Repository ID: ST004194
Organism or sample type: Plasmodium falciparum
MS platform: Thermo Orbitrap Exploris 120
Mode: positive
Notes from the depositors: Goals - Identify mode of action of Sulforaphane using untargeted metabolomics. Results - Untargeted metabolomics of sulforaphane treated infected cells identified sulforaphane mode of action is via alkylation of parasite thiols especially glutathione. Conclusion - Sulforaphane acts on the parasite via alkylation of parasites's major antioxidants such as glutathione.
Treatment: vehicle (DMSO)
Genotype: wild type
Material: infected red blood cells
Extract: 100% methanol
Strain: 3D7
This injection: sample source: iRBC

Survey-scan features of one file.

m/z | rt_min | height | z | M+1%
256.082 | 9.85 | 1.3e6 | - | -
328.162 | 9.85 | 9.7e5 | - | -
117.068 | 9.85 | 8.0e5 | - | -
106.086 | 9.85 | 6.6e5 | - | -
454.848 | 9.85 | 4.1e5 | - | -
158.092 | 9.85 | 4.1e5 | - | -
228.173 | 9.85 | 3.8e5 | - | -
384.180 | 9.85 | 3.7e5 | - | -
318.130 | 9.85 | 3.1e5 | - | -
284.099 | 9.85 | 2.3e5 | - | -
446.261 | 9.87 | 1.0e6 | 1 | 19
340.246 | 9.87 | 6.4e5 | 2 | 43
170.092 | 9.87 | 5.8e5 | - | -
760.645 | 9.87 | 5.4e5 | - | -
418.291 | 9.88 | 1.0e6 | - | -
466.189 | 9.88 | 7.2e5 | 1 | 22
235.689 | 9.88 | 3.2e5 | - | -
633.180 | 9.88 | 3.0e5 | - | -
228.134 | 9.88 | 2.6e5 | - | -
133.133 | 9.90 | 7.2e5 | - | -
227.168 | 9.90 | 3.8e5 | - | -
285.743 | 9.90 | 2.8e5 | - | -
684.582 | 9.91 | 3.9e5 | - | -
147.113 | 9.94 | 4.2e5 | - | -
229.182 | 9.94 | 2.9e5 | - | -
243.170 | 9.94 | 2.6e5 | - | -
639.223 | 9.94 | 2.4e5 | - | -
74.096 | 9.96 | 1.3e6 | - | -
275.160 | 9.96 | 5.2e5 | - | -
103.123 | 9.96 | 3.2e5 | - | -
341.764 | 9.97 | 1.4e6 | - | -
209.165 | 9.97 | 7.4e5 | - | -
340.246 | 9.97 | 6.4e5 | - | -
300.195 | 9.97 | 3.1e5 | - | -
364.719 | 9.97 | 3.0e5 | - | -
200.176 | 9.99 | 1.9e6 | 1 | 11
349.118 | 9.99 | 1.1e6 | - | -
538.218 | 9.99 | 1.0e6 | 1 | 27
194.118 | 9.99 | 9.4e5 | - | -
340.273 | 9.99 | 5.3e5 | 2 | 45
289.049 | 9.99 | 4.0e5 | - | -
252.144 | 9.99 | 3.0e5 | - | -
424.187 | 9.99 | 2.7e5 | - | -
275.135 | 9.99 | 2.4e5 | - | -
204.106 | 9.99 | 2.4e5 | - | -
372.249 | 10.00 | 5.2e5 | - | -
352.118 | 10.00 | 2.9e5 | - | -
366.133 | 10.02 | 7.2e5 | - | -
234.108 | 10.02 | 6.3e5 | - | -
395.215 | 10.02 | 6.3e5 | - | -
407.111 | 10.02 | 3.2e5 | - | -
476.374 | 10.02 | 2.7e5 | - | -
203.103 | 10.04 | 1.9e6 | - | -
303.166 | 10.04 | 6.9e5 | 1 | 19
414.162 | 10.04 | 2.5e5 | - | -
378.151 | 10.05 | 7.5e5 | - | -
371.265 | 10.05 | 4.4e5 | - | -
360.140 | 10.05 | 4.1e5 | - | -
227.169 | 10.05 | 3.5e5 | - | -
611.221 | 10.05 | 2.6e5 | - | -
328.127 | 10.05 | 2.4e5 | - | -
489.267 | 10.07 | 1.3e6 | 1 | 25
598.211 | 10.07 | 6.1e5 | - | -
414.191 | 10.07 | 5.8e5 | - | -
423.209 | 10.07 | 4.1e5 | - | -
250.051 | 10.08 | 1.0e6 | - | -
798.254 | 10.08 | 4.8e5 | - | -
400.133 | 10.08 | 3.6e5 | - | -
419.295 | 10.08 | 2.6e5 | - | -
303.203 | 10.08 | 2.5e5 | - | -
144.102 | 10.10 | 6.9e5 | - | -
340.273 | 10.10 | 5.3e5 | - | -
351.251 | 10.10 | 3.8e5 | 2 | 48
475.873 | 10.10 | 3.0e5 | - | -
375.199 | 10.10 | 2.8e5 | - | -
782.226 | 10.10 | 2.6e5 | - | -
165.055 | 10.11 | 2.3e6 | 1 | 12
136.076 | 10.11 | 1.1e6 | - | -
188.035 | 10.11 | 5.4e5 | - | -
348.257 | 10.11 | 4.4e5 | - | -
290.135 | 10.11 | 3.3e5 | - | -
797.251 | 10.13 | 1.0e6 | - | -
537.166 | 10.13 | 5.3e5 | - | -
666.133 | 10.13 | 5.2e5 | - | -
400.244 | 10.13 | 5.0e5 | - | -
161.092 | 10.13 | 3.0e5 | - | -
343.307 | 10.13 | 2.7e5 | - | -
274.187 | 10.14 | 9.6e5 | - | -
406.132 | 10.14 | 7.7e5 | - | -
781.223 | 10.14 | 6.0e5 | - | -
393.169 | 10.14 | 4.8e5 | - | -
123.044 | 10.14 | 3.1e5 | - | -
314.085 | 10.14 | 2.7e5 | - | -
617.220 | 10.14 | 2.4e5 | - | -
457.269 | 10.16 | 1.7e6 | 1 | 17
212.088 | 10.16 | 7.5e5 | - | -
470.261 | 10.16 | 3.2e5 | - | -
429.208 | 10.16 | 2.4e5 | - | -
270.120 | 10.17 | 7.9e5 | - | -
518.246 | 10.17 | 4.2e5 | - | -
